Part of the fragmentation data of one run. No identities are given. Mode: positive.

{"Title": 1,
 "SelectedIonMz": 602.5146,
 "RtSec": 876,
 "data": [[88.1136, 100], [133.0850, 4], [177.1104, 2], [415.2603, 4], [416.2519, 11], [417.2578, 18], [525.2213, 8], [537.2551, 7], [555.2603, 2], [585.4583, 10]]}

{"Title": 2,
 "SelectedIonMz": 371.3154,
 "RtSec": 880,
 "data": [[59.0632, 100], [88.1133, 56], [89.1171, 11], [101.0638, 6], [102.1283, 18], [105.0310, 7], [111.0428, 8], [116.1424, 5], [123.0796, 5], [129.0560, 33], [147.0619, 7], [208.9299, 7], [233.0652, 13], [241.1764, 3], [259.1904, 20], [267.0038, 11], [284.1657, 7], [311.0023, 18], [311.0371, 4], [311.1205, 6]]}

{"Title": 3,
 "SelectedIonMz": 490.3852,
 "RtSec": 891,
 "data": [[83.0887, 4], [87.0427, 2], [88.1142, 18], [99.0925, 2], [100.1134, 52], [100.1334, 2], [102.1272, 4], [149.0271, 3], [391.2946, 6], [455.3297, 5], [473.2861, 3], [473.3460, 8], [490.3873, 100]]}

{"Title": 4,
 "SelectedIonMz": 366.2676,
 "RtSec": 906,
 "data": [[88.1137, 58], [201.0454, 11], [262.0004, 2], [279.0933, 100], [331.2469, 2], [331.9495, 2]]}

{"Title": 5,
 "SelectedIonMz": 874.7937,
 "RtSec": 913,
 "data": [[263.2382, 1], [575.5034, 33], [576.5073, 1], [577.5176, 19], [601.5191, 24], [603.5339, 8], [787.6071, 2], [857.7563, 4], [874.7806, 100]]}

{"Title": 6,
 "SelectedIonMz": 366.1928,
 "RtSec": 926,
 "data": [[88.1131, 48], [201.0483, 15], [261.9972, 5], [263.0189, 6], [265.0665, 3], [265.1249, 2], [279.0929, 100], [279.1864, 4], [280.9238, 4], [283.1377, 2], [296.9157, 3], [305.9778, 3], [314.9327, 2], [331.2539, 3], [331.9444, 5], [366.1976, 33]]}

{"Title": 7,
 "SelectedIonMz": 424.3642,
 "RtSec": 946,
 "data": [[88.1125, 5], [89.0609, 12], [102.1281, 2], [133.0861, 19], [149.0277, 2], [177.1096, 5], [195.1236, 2], [239.1483, 91], [339.1576, 3], [407.3386, 42], [424.3610, 100]]}

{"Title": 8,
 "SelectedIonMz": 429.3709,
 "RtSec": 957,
 "data": [[59.0633, 5], [88.1143, 43], [89.1193, 8], [102.1291, 30], [103.1323, 11], [165.0905, 69], [205.1216, 7], [309.0492, 5], [369.1316, 7], [371.1546, 12], [383.3347, 26], [429.3738, 100]]}

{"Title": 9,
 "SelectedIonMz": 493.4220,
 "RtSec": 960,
 "data": [[88.1133, 2], [102.1287, 100], [103.1320, 25], [308.1155, 2], [355.2653, 6], [363.1738, 3], [364.1795, 6], [392.2866, 2], [420.2368, 5], [476.1877, 3], [476.3059, 8]]}

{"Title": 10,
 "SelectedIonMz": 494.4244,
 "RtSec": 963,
 "data": [[88.1143, 53], [102.1295, 100], [103.1321, 42], [127.0354, 3], [407.2181, 3], [407.2409, 3], [477.3040, 13], [477.3908, 17]]}

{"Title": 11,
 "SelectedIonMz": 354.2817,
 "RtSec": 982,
 "data": [[59.0589, 3], [88.1142, 41], [101.0623, 2], [102.0929, 1], [103.0751, 15], [107.9664, 3], [116.1446, 8], [127.0829, 3], [165.0565, 1], [175.1270, 2], [175.1364, 5], [221.1200, 4], [233.0731, 1], [266.2111, 3], [276.2008, 3], [294.2090, 6], [319.2012, 1], [319.2630, 2], [337.2248, 25], [354.2807, 100]]}

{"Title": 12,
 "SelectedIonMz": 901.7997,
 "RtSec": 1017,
 "data": [[601.5173, 18], [602.5214, 35], [603.5361, 8], [604.5353, 17], [628.5425, 2], [786.5859, 1], [884.7761, 7], [901.8035, 100]]}

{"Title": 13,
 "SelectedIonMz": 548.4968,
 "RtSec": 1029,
 "data": [[88.1124, 4], [107.0496, 21], [121.0652, 2], [149.0600, 42], [163.1113, 6], [167.0699, 21], [205.1214, 4], [419.3520, 90], [475.4138, 100], [489.2534, 6], [531.4776, 12], [548.5015, 90]]}

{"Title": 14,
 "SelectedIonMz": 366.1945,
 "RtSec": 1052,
 "data": [[88.1135, 43], [201.0468, 15], [223.1093, 2], [263.0159, 4], [279.0939, 100], [296.9088, 4], [314.9229, 2], [331.9487, 2], [366.1988, 29]]}

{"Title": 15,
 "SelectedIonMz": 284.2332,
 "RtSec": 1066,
 "data": [[59.0644, 3], [84.0853, 5], [88.1134, 100], [102.0959, 4], [102.1298, 4], [102.9701, 19], [103.0427, 7], [114.9613, 14], [127.0878, 5], [132.1418, 8], [138.9686, 7], [147.0662, 4], [162.9850, 3], [163.0257, 4], [163.9704, 13], [164.0008, 17], [164.0280, 13], [179.9926, 15], [181.0184, 5], [197.1277, 3], [199.1792, 6], [199.1941, 3], [221.1057, 5], [223.9379, 7], [224.0253, 9], [224.0463, 7], [224.0890, 8], [228.0915, 5], [239.1469, 18], [249.1866, 6], [267.1135, 15], [267.1474, 15], [267.1772, 11], [267.1960, 7], [267.2069, 3], [267.2313, 5]]}

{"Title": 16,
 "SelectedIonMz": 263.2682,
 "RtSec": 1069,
 "data": [[82.9993, 8], [86.0983, 15], [101.0093, 11], [104.9930, 5], [132.1389, 100], [143.0192, 5], [143.0552, 20], [146.1537, 4], [203.0765, 7], [203.1134, 15], [263.2694, 31]]}

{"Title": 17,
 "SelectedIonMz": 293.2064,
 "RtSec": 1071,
 "data": [[88.1135, 12], [88.1233, 3], [98.9825, 3], [102.1283, 35], [111.0386, 3], [139.0609, 2], [149.0275, 1], [168.0329, 2], [168.1162, 2], [192.0748, 3], [192.1560, 3], [206.0965, 2], [209.1124, 8], [210.1249, 1], [210.1372, 5], [231.9435, 3], [233.1564, 2], [237.1105, 2], [251.1512, 1], [258.1489, 6], [263.1586, 2], [275.1489, 1], [275.1653, 3], [293.2090, 100]]}

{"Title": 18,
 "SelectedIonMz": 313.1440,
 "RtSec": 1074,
 "data": [[65.0387, 3], [91.0553, 66], [149.0233, 100], [164.9191, 3], [205.0864, 20], [212.0984, 4], [239.0708, 6], [296.2367, 4], [313.1473, 59]]}

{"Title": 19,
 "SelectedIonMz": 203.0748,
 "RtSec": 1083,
 "data": [[60.0493, 6], [82.9988, 100], [84.9933, 3], [98.9768, 5], [101.0101, 85], [111.0050, 6], [115.0480, 11], [142.0349, 6], [143.0192, 23], [143.0332, 10], [143.0558, 81], [161.0676, 7], [168.0949, 5], [168.1026, 9], [185.0030, 6], [203.0758, 12]]}

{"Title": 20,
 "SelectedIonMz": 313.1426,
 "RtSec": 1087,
 "data": [[65.0409, 2], [91.0555, 80], [91.0770, 2], [93.0896, 2], [121.0329, 2], [149.0243, 100], [192.9237, 2], [205.0870, 27], [234.9367, 3], [235.0763, 3], [239.0612, 2], [239.0766, 6], [255.1045, 4], [278.2186, 4], [294.8682, 3], [296.1954, 3], [296.2241, 7], [313.1451, 54]]}

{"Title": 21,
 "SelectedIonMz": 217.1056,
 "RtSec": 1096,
 "data": [[54.9896, 6], [56.9647, 3], [59.0736, 4], [97.9896, 3], [98.9761, 100], [114.9195, 7], [155.0708, 3], [156.9349, 4], [157.0182, 49], [157.0862, 4], [158.0125, 29], [158.0815, 7], [158.9410, 4], [173.0798, 3], [175.9866, 8], [217.1056, 87]]}

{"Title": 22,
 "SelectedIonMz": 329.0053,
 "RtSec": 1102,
 "data": [[62.9684, 2], [80.9751, 5], [98.9852, 100], [100.9893, 4], [102.1301, 3], [162.9301, 9], [174.9938, 33], [176.9860, 7], [176.9934, 15], [183.0571, 6], [198.9123, 4], [226.9726, 3], [246.0760, 5], [250.9968, 22], [251.0054, 7], [252.9951, 31], [253.0160, 2], [292.8634, 13], [310.8843, 4], [311.0548, 3], [329.0082, 97]]}

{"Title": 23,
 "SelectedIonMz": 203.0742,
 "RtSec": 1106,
 "data": [[82.9994, 100], [101.0090, 69], [102.0914, 2], [111.0058, 2], [119.0209, 4], [128.9530, 3], [143.0197, 18], [143.0335, 6], [143.0561, 87], [161.0665, 4], [186.1105, 3], [203.0765, 17]]}

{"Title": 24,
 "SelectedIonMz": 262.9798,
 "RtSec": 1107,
 "data": [[82.9994, 47], [83.9983, 2], [98.9760, 7], [101.0104, 61], [101.9502, 6], [104.9929, 36], [119.0190, 2], [143.0185, 58], [143.0549, 79], [161.0713, 9], [162.0018, 5], [179.0526, 2], [180.9832, 9], [202.9607, 3], [202.9757, 2], [203.0180, 5], [203.0392, 11], [203.0760, 53], [203.1121, 88], [203.1387, 5], [204.9340, 3], [262.9810, 100]]}

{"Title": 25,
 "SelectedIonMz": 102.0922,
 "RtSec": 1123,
 "data": [[58.0679, 9], [60.0480, 100], [60.0835, 18], [74.0996, 7], [102.0929, 89]]}

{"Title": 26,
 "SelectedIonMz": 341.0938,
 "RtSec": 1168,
 "data": [[98.9746, 2], [152.0621, 6], [158.9034, 2], [158.9962, 3], [165.0691, 4], [167.0844, 2], [172.9559, 4], [183.0328, 2], [192.9753, 2], [194.9250, 2], [215.0231, 2], [218.9630, 4], [219.0542, 3], [220.9250, 3], [228.0999, 4], [229.0370, 4], [236.9331, 5], [236.9482, 1], [247.0528, 8], [254.1480, 1], [254.8482, 4], [258.9700, 1], [260.8534, 3], [265.0569, 3], [265.0736, 3], [278.9778, 3], [280.8528, 2], [280.8599, 1], [280.9107, 6], [280.9713, 2], [280.9879, 2], [296.8662, 2], [296.9532, 11], [296.9948, 4], [299.1475, 1], [341.0924, 100]]}

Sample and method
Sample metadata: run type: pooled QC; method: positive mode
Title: Metabolomics Workbench ST000674 - GNPS - Bmal1-ethanol based diet and liver injury
Repository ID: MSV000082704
